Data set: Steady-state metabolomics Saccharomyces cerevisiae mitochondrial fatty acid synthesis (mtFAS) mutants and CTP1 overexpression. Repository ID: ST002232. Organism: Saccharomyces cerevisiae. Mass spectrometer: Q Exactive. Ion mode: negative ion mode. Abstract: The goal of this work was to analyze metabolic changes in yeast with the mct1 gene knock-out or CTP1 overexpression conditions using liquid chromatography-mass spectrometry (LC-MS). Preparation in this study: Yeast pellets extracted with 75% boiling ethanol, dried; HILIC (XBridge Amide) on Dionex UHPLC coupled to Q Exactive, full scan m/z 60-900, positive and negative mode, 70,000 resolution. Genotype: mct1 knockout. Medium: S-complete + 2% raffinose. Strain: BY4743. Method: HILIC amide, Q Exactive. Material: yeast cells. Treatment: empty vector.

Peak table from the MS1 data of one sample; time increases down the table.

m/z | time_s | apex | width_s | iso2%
408.759 | 719 | 6.3e6 | 3 | -
778.574 | 719 | 6.3e6 | 4 | -
580.641 | 719 | 5.3e6 | 4 | -
370.803 | 719 | 5.1e6 | 5 | -
161.046 | 719 | 4.5e6 | 10 | -
234.880 | 719 | 1.8e7 | 5 | -
444.718 | 719 | 1.4e7 | 3 | -
446.715 | 719 | 6.1e6 | 3 | -
482.674 | 719 | 5.3e6 | 2 | -
544.683 | 719 | 5.1e6 | 3 | -
678.609 | 719 | 4.2e6 | 4 | -
176.917 | 720 | 3.6e6 | 4 | -
196.923 | 720 | 8.3e6 | 4 | -
95.953 | 722 | 4.5e6 | 2 | -
156.991 | 723 | 4.6e6 | 1 | -
154.062 | 723 | 3.8e6 | 4 | -
79.957 | 724 | 1.2e7 | 1 | -
678.609 | 724 | 5.9e6 | 3 | -
644.648 | 724 | 4.1e6 | 4 | -
444.718 | 725 | 2.0e7 | 3 | -
270.839 | 725 | 1.8e7 | 3 | -
542.686 | 725 | 1.7e7 | 3 | 47
776.576 | 725 | 1.2e7 | 3 | -
232.893 | 725 | 1.2e7 | 3 | -
97.960 | 725 | 1.1e7 | 5 | -
408.759 | 725 | 8.5e6 | 3 | -
446.715 | 725 | 7.2e6 | 3 | -
912.500 | 725 | 3.9e6 | 3 | -
606.074 | 725 | 3.3e6 | 3 | -
176.917 | 725 | 5.1e6 | 3 | -
778.574 | 725 | 8.0e6 | 3 | -
330.870 | 725 | 7.9e6 | 3 | -
580.641 | 725 | 7.3e6 | 3 | -
370.803 | 725 | 6.9e6 | 3 | -
233.883 | 725 | 4.2e6 | 3 | -
196.923 | 725 | 1.1e7 | 4 | -
95.953 | 726 | 7.6e6 | 2 | -
234.880 | 728 | 2.1e7 | 1 | -
444.718 | 728 | 1.9e7 | 1 | -
542.686 | 728 | 1.8e7 | 1 | -
270.839 | 728 | 1.7e7 | 1 | -
506.727 | 728 | 1.6e7 | 1 | -
642.651 | 728 | 1.6e7 | 1 | -
310.793 | 728 | 9.0e6 | 2 | -
544.683 | 728 | 8.8e6 | 1 | -
778.574 | 728 | 7.5e6 | 1 | -
482.674 | 728 | 7.4e6 | 1 | -
446.716 | 728 | 7.3e6 | 1 | -
678.609 | 728 | 5.9e6 | 1 | -
194.937 | 728 | 5.3e6 | 1 | -
582.639 | 728 | 4.3e6 | 1 | -
644.647 | 728 | 4.1e6 | 1 | -
484.672 | 728 | 3.4e6 | 1 | -
680.606 | 728 | 3.4e6 | 1 | -
95.953 | 729 | 8.8e6 | 2 | -
176.998 | 729 | 6.0e6 | 2 | -
444.718 | 729 | 2.0e7 | 2 | -
778.574 | 729 | 8.2e6 | 2 | -
95.953 | 730 | 9.2e6 | 1 | -
542.686 | 732 | 1.9e7 | 2 | -
270.839 | 732 | 1.8e7 | 2 | -
642.650 | 732 | 1.3e7 | 2 | -
776.576 | 732 | 1.1e7 | 2 | 56
310.793 | 732 | 1.1e7 | 2 | -
544.683 | 732 | 7.8e6 | 2 | -
330.870 | 732 | 7.6e6 | 2 | 25
580.641 | 732 | 7.3e6 | 2 | -
678.608 | 732 | 6.4e6 | 2 | -
370.803 | 732 | 5.6e6 | 2 | -
680.606 | 732 | 4.3e6 | 2 | -
233.883 | 732 | 4.1e6 | 3 | -
912.500 | 732 | 3.8e6 | 3 | -
176.917 | 732 | 6.0e6 | 2 | -
484.672 | 732 | 4.1e6 | 2 | -
272.837 | 732 | 3.7e6 | 3 | -
263.958 | 733 | 3.4e6 | 2 | -
79.957 | 734 | 1.3e7 | 3 | -
95.953 | 734 | 1.0e7 | 1 | -
406.762 | 735 | 1.9e7 | 1 | -
542.686 | 735 | 1.2e7 | 1 | -
642.650 | 735 | 1.2e7 | 1 | -
270.839 | 735 | 1.2e7 | 1 | -
776.577 | 735 | 8.3e6 | 1 | -
232.893 | 735 | 6.0e6 | 2 | -
778.574 | 735 | 5.8e6 | 2 | -
408.759 | 735 | 5.4e6 | 1 | -
406.762 | 736 | 6.7e6 | 1 | -
308.795 | 736 | 6.0e6 | 1 | -
776.576 | 736 | 5.9e6 | 2 | -
640.653 | 737 | 1.7e7 | 3 | -
506.726 | 737 | 1.1e7 | 3 | -
481.979 | 737 | 3.8e6 | 6 | -
196.923 | 738 | 1.6e7 | 3 | -
234.880 | 738 | 1.5e7 | 4 | -
97.960 | 738 | 1.3e7 | 3 | -
176.917 | 738 | 8.4e6 | 3 | -
195.927 | 738 | 3.5e6 | 2 | -
196.932 | 739 | 3.5e6 | 4 | -
202.072 | 740 | 6.7e6 | 12 | -
117.020 | 740 | 6.3e6 | 7 | -
700.971 | 740 | 4.3e6 | 2 | -
138.971 | 741 | 5.4e6 | 7 | -
98.025 | 741 | 3.3e6 | 2 | -
603.004 | 742 | 8.1e6 | 1 | 12
216.909 | 742 | 6.9e6 | 1 | -
439.076 | 742 | 6.2e6 | 1 | -
308.795 | 742 | 5.7e6 | 1 | -
78.959 | 742 | 4.9e6 | 2 | -
422.954 | 742 | 4.0e6 | 2 | -
481.979 | 742 | 3.6e6 | 1 | -
700.971 | 742 | 3.4e6 | 1 | -
156.991 | 742 | 4.7e6 | 2 | -
78.959 | 744 | 7.9e6 | 1 | -
78.959 | 744 | 9.2e6 | 1 | -
128.039 | 744 | 1.0e7 | 2 | -
156.991 | 744 | 4.1e6 | 1 | -
420.996 | 744 | 2.0e7 | 2 | -
133.014 | 744 | 1.6e7 | 1 | -
154.062 | 744 | 6.4e6 | 2 | -
422.954 | 744 | 5.1e6 | 1 | -
115.004 | 744 | 4.5e6 | 2 | -
603.004 | 744 | 4.4e6 | 2 | -
168.991 | 744 | 4.2e6 | 2 | -
606.074 | 744 | 3.4e6 | 2 | -
141.017 | 744 | 3.3e6 | 1 | -
300.049 | 745 | 4.2e6 | 2 | -
178.884 | 745 | 4.0e6 | 2 | -
232.893 | 746 | 5.0e6 | 4 | -
216.919 | 746 | 4.4e6 | 2 | -
132.030 | 747 | 3.8e6 | 2 | -
141.017 | 747 | 3.5e6 | 2 | -
330.879 | 749 | 3.8e6 | 3 | -
558.124 | 749 | 1.7e7 | 2 | 6
760.079 | 749 | 1.4e7 | 2 | 7
232.902 | 749 | 8.0e6 | 2 | -
460.146 | 749 | 7.0e6 | 3 | 7
662.102 | 749 | 6.7e6 | 3 | -
158.926 | 749 | 5.8e6 | 2 | -
638.031 | 749 | 5.3e6 | 2 | -
694.978 | 749 | 5.0e6 | 2 | 11
782.060 | 749 | 4.0e6 | 3 | -
352.861 | 749 | 3.4e6 | 2 | -
216.928 | 749 | 1.1e7 | 2 | -
237.028 | 749 | 1.1e7 | 2 | -
442.156 | 749 | 9.9e6 | 2 | 4
198.918 | 749 | 8.4e6 | 2 | -
470.151 | 749 | 7.4e6 | 3 | -
341.025 | 749 | 5.2e6 | 2 | -
314.905 | 749 | 4.3e6 | 2 | -
379.082 | 749 | 3.9e6 | 2 | -
214.892 | 749 | 3.6e6 | 4 | -
178.973 | 749 | 3.6e6 | 2 | -
437.070 | 749 | 1.4e7 | 1 | -
339.093 | 749 | 4.5e6 | 1 | -
439.110 | 751 | 8.1e6 | 5 | -
194.946 | 751 | 1.4e7 | 3 | -
71.014 | 751 | 1.3e7 | 2 | -
439.098 | 751 | 5.4e6 | 2 | -
437.071 | 752 | 1.5e7 | 1 | -
339.093 | 752 | 4.8e6 | 1 | -
439.117 | 753 | 9.8e6 | 2 | -
341.025 | 753 | 7.8e6 | 2 | -
305.088 | 753 | 6.9e6 | 2 | -
158.926 | 753 | 5.0e6 | 4 | -
303.070 | 753 | 4.1e6 | 2 | -
401.015 | 753 | 4.3e6 | 2 | -
439.054 | 754 | 8.3e6 | 7 | -
179.062 | 754 | 4.4e6 | 3 | 49
439.045 | 754 | 3.8e6 | 4 | -
437.070 | 754 | 1.1e7 | 1 | -
119.035 | 755 | 2.1e7 | 4 | -
437.070 | 755 | 1.8e7 | 1 | -
131.035 | 755 | 1.2e7 | 4 | -
339.093 | 755 | 1.2e7 | 1 | -
85.030 | 755 | 1.0e7 | 2 | -
281.088 | 755 | 9.7e6 | 5 | -
125.025 | 755 | 9.7e6 | 6 | -
87.009 | 755 | 9.2e6 | 5 | -
166.975 | 755 | 8.3e6 | 4 | -
387.114 | 755 | 7.3e6 | 5 | -
73.029 | 755 | 6.2e6 | 2 | -
149.046 | 755 | 5.8e6 | 5 | -
337.077 | 755 | 5.0e6 | 2 | -
311.098 | 755 | 3.9e6 | 5 | -
95.014 | 755 | 3.5e6 | 5 | -
251.077 | 756 | 6.1e6 | 5 | -
683.225 | 756 | 1.5e7 | 2 | 8
721.181 | 756 | 7.6e6 | 2 | 14
803.183 | 756 | 7.1e6 | 2 | -
819.157 | 756 | 7.0e6 | 2 | -
404.104 | 756 | 7.0e6 | 5 | -
705.207 | 756 | 6.6e6 | 2 | -
461.068 | 756 | 5.0e6 | 3 | -
664.161 | 756 | 4.5e6 | 3 | -
576.022 | 756 | 3.5e6 | 2 | -
299.015 | 756 | 3.4e6 | 4 | -
429.125 | 757 | 6.2e6 | 2 | -
401.130 | 757 | 5.9e6 | 5 | -
303.070 | 757 | 4.8e6 | 4 | -
168.991 | 757 | 4.3e6 | 3 | -
322.044 | 759 | 9.0e6 | 4 | -
287.077 | 759 | 6.0e6 | 6 | -
145.014 | 759 | 4.2e6 | 4 | -
129.039 | 759 | 4.1e6 | 7 | -
437.071 | 759 | 3.4e6 | 3 | -
75.009 | 759 | 3.7e6 | 3 | -
141.017 | 761 | 4.6e6 | 3 | -
275.125 | 761 | 1.6e7 | 3 | 2
289.033 | 761 | 1.2e7 | 4 | 2
257.114 | 761 | 7.7e6 | 4 | -
455.152 | 761 | 6.1e6 | 2 | -
178.884 | 761 | 4.1e6 | 2 | -
469.167 | 761 | 8.6e6 | 2 | 6
662.102 | 761 | 4.0e6 | 1 | -
96.973 | 762 | 1.1e7 | 4 | -
98.025 | 762 | 3.4e6 | 2 | -
456.136 | 763 | 1.9e7 | 1 | 4
133.015 | 764 | 6.3e6 | 1 | -
141.017 | 764 | 5.3e6 | 2 | -
604.070 | 764 | 6.8e6 | 2 | -
412.146 | 765 | 4.5e6 | 4 | -
198.918 | 765 | 4.1e6 | 6 | -
191.026 | 766 | 4.1e6 | 3 | -
199.001 | 766 | 6.7e6 | 4 | -
356.990 | 766 | 3.8e6 | 4 | -
357.000 | 766 | 3.8e6 | 4 | -
519.052 | 767 | 1.3e7 | 2 | 4
378.981 | 767 | 1.0e7 | 4 | -
541.034 | 767 | 4.2e6 | 2 | -
428.141 | 767 | 4.0e6 | 4 | -
101.025 | 767 | 1.7e7 | 2 | -
87.009 | 767 | 8.3e6 | 2 | -
173.009 | 767 | 8.1e6 | 8 | -
129.020 | 767 | 5.0e6 | 8 | -
85.030 | 767 | 4.4e6 | 3 | -
129.039 | 767 | 3.7e6 | 2 | -
168.991 | 767 | 3.6e6 | 5 | -
484.049 | 767 | 3.4e6 | 2 | -
133.015 | 768 | 4.6e6 | 2 | -
141.017 | 768 | 4.9e6 | 2 | -
113.025 | 768 | 3.9e6 | 1 | -
230.530 | 769 | 1.4e7 | 4 | -
462.067 | 769 | 1.1e7 | 1 | -
721.098 | 769 | 6.5e6 | 1 | 8
456.136 | 769 | 5.9e6 | 1 | -
275.017 | 769 | 4.8e6 | 6 | -
101.025 | 770 | 1.4e7 | 1 | -
87.009 | 770 | 9.1e6 | 1 | -
368.059 | 770 | 7.8e6 | 6 | 11
482.614 | 770 | 4.7e6 | 4 | -
101.025 | 770 | 3.7e6 | 1 | -
585.165 | 770 | 1.9e7 | 2 | 5
623.121 | 770 | 9.1e6 | 1 | -
645.186 | 770 | 7.5e6 | 3 | 7
525.143 | 770 | 4.8e6 | 1 | -
120.013 | 771 | 4.2e6 | 6 | -
239.016 | 771 | 1.1e7 | 6 | -
96.960 | 771 | 6.8e6 | 1 | -
101.025 | 771 | 1.4e7 | 1 | -
113.025 | 771 | 8.9e6 | 1 | -
125.025 | 771 | 7.0e6 | 2 | -
143.035 | 771 | 6.2e6 | 1 | -
85.030 | 771 | 4.8e6 | 1 | -
141.020 | 771 | 3.7e6 | 1 | -
743.186 | 772 | 9.0e6 | 5 | -
571.149 | 772 | 3.8e6 | 2 | -
546.167 | 773 | 1.5e7 | 8 | -
554.122 | 773 | 8.4e6 | 4 | -
649.183 | 773 | 5.8e6 | 4 | -
612.148 | 773 | 5.8e6 | 3 | -
125.792 | 773 | 5.2e6 | 3 | -
577.161 | 773 | 4.3e6 | 7 | -
593.157 | 774 | 4.5e6 | 3 | -
542.139 | 774 | 3.4e6 | 4 | -
592.177 | 774 | 3.5e6 | 4 | -
507.170 | 775 | 3.8e6 | 3 | -
111.929 | 775 | 5.8e6 | 3 | -
341.109 | 775 | 2.0e7 | 1 | -
503.131 | 775 | 1.7e7 | 4 | -
541.135 | 775 | 1.6e7 | 4 | -
101.025 | 775 | 1.6e7 | 1 | -
96.970 | 775 | 1.3e7 | 2 | -
540.142 | 775 | 1.0e7 | 3 | -
87.009 | 775 | 6.5e6 | 2 | -
579.178 | 775 | 6.0e6 | 3 | -
427.075 | 775 | 5.2e6 | 3 | -
129.020 | 775 | 4.6e6 | 2 | -
134.047 | 775 | 4.5e6 | 1 | -
591.178 | 775 | 2.0e7 | 3 | -
605.194 | 775 | 9.5e6 | 4 | -
305.069 | 775 | 5.4e6 | 3 | -
101.025 | 776 | 1.7e7 | 1 | -
113.025 | 776 | 1.3e7 | 2 | -
89.025 | 776 | 7.5e6 | 2 | -
125.025 | 776 | 7.3e6 | 2 | -
141.020 | 776 | 6.8e6 | 1 | -
306.076 | 776 | 5.5e6 | 2 | -
134.047 | 776 | 5.3e6 | 1 | -
159.030 | 776 | 4.2e6 | 3 | -
763.190 | 777 | 5.8e6 | 3 | -
567.161 | 777 | 4.8e6 | 3 | -
604.148 | 777 | 4.8e6 | 2 | -
125.792 | 777 | 4.2e6 | 3 | -
287.077 | 777 | 2.1e7 | 1 | -
243.044 | 777 | 4.4e6 | 1 | -
141.020 | 777 | 3.5e6 | 1 | -
101.025 | 778 | 1.8e7 | 1 | -
113.025 | 778 | 1.6e7 | 1 | -
179.056 | 778 | 1.4e7 | 2 | -
551.172 | 778 | 1.0e7 | 3 | -
89.025 | 778 | 8.8e6 | 1 | -
125.025 | 778 | 8.6e6 | 1 | -
85.030 | 778 | 5.4e6 | 1 | -
304.061 | 778 | 4.5e6 | 3 | -
612.148 | 778 | 5.3e6 | 3 | -
1010.340 | 778 | 5.0e6 | 2 | -
507.171 | 778 | 4.0e6 | 2 | -
339.992 | 778 | 6.7e6 | 6 | -
925.244 | 778 | 6.1e6 | 2 | -
111.929 | 778 | 4.8e6 | 2 | -
585.164 | 778 | 4.7e6 | 2 | -
89.025 | 779 | 1.1e7 | 2 | -
113.025 | 779 | 1.8e7 | 1 | -
341.108 | 779 | 1.5e7 | 1 | -
83.014 | 779 | 5.4e6 | 2 | -
207.051 | 779 | 4.1e6 | 8 | -
139.004 | 779 | 3.6e6 | 3 | -
159.030 | 779 | 3.3e6 | 1 | -
143.035 | 780 | 1.3e7 | 1 | -
161.046 | 780 | 1.1e7 | 1 | -
89.025 | 780 | 1.0e7 | 1 | -
96.960 | 780 | 8.4e6 | 2 | -
71.014 | 780 | 7.9e6 | 1 | -
85.030 | 780 | 7.3e6 | 2 | -
288.080 | 780 | 3.4e6 | 1 | -
725.229 | 781 | 2.0e7 | 3 | 10
605.193 | 781 | 4.4e6 | 1 | -
241.012 | 781 | 4.0e6 | 4 | -
134.028 | 781 | 3.3e6 | 1 | -
323.098 | 782 | 7.2e6 | 6 | -
125.025 | 782 | 1.1e7 | 6 | -
89.025 | 782 | 7.8e6 | 5 | -
134.047 | 782 | 7.1e6 | 6 | -
71.014 | 782 | 6.7e6 | 6 | -
130.088 | 782 | 4.8e6 | 6 | -
305.088 | 782 | 3.5e6 | 5 | -
145.014 | 782 | 3.4e6 | 6 | -
442.017 | 782 | 9.4e6 | 4 | -
134.028 | 782 | 5.5e6 | 3 | -
173.009 | 783 | 5.3e6 | 5 | -
176.936 | 784 | 3.6e6 | 10 | -
78.959 | 784 | 1.2e7 | 1 | -
83.014 | 784 | 4.1e6 | 3 | -
134.028 | 784 | 3.9e6 | 2 | -
96.960 | 785 | 1.3e7 | 1 | -
439.086 | 785 | 9.6e6 | 3 | -
87.009 | 785 | 1.2e7 | 6 | -
192.023 | 785 | 8.2e6 | 5 | -
133.015 | 785 | 5.2e6 | 6 | -
96.960 | 786 | 1.1e7 | 1 | -
96.960 | 787 | 2.0e7 | 1 | -
141.020 | 787 | 5.7e6 | 8 | -
134.047 | 788 | 5.7e6 | 11 | -
83.014 | 788 | 3.3e6 | 2 | -
87.009 | 790 | 5.1e6 | 1 | -
83.014 | 790 | 3.4e6 | 2 | -
73.029 | 790 | 3.3e6 | 30 | -
96.960 | 790 | 1.8e7 | 4 | -
129.020 | 790 | 4.9e6 | 21 | -
133.015 | 791 | 7.0e6 | 2 | -
141.020 | 791 | 5.6e6 | 4 | -
78.959 | 792 | 1.3e7 | 1 | -
83.014 | 792 | 3.7e6 | 4 | -
141.020 | 794 | 7.5e6 | 6 | -
130.088 | 794 | 3.9e6 | 6 | -
133.014 | 794 | 6.0e6 | 2 | -
96.960 | 795 | 1.6e7 | 4 | -
665.215 | 795 | 8.0e6 | 3 | 7
78.959 | 798 | 1.9e7 | 3 | -
134.047 | 798 | 4.8e6 | 3 | -
83.014 | 798 | 3.7e6 | 2 | -
130.088 | 798 | 3.7e6 | 3 | -
141.020 | 800 | 6.7e6 | 3 | -
130.088 | 800 | 3.4e6 | 3 | -
96.970 | 800 | 1.9e7 | 3 | -
96.960 | 801 | 9.6e6 | 1 | -
134.047 | 801 | 4.1e6 | 2 | -
117.020 | 801 | 3.7e6 | 24 | -
98.025 | 801 | 4.4e6 | 21 | -
75.009 | 801 | 4.3e6 | 6 | -
134.047 | 803 | 3.9e6 | 2 | -
78.959 | 803 | 1.5e7 | 4 | -
96.970 | 803 | 1.8e7 | 4 | -
96.960 | 803 | 1.2e7 | 2 | -
87.009 | 803 | 9.7e6 | 13 | -
141.020 | 803 | 7.2e6 | 6 | -
97.030 | 803 | 4.1e6 | 26 | -
83.014 | 803 | 3.4e6 | 3 | -
78.959 | 805 | 1.6e7 | 3 | -
96.960 | 805 | 1.2e7 | 2 | -
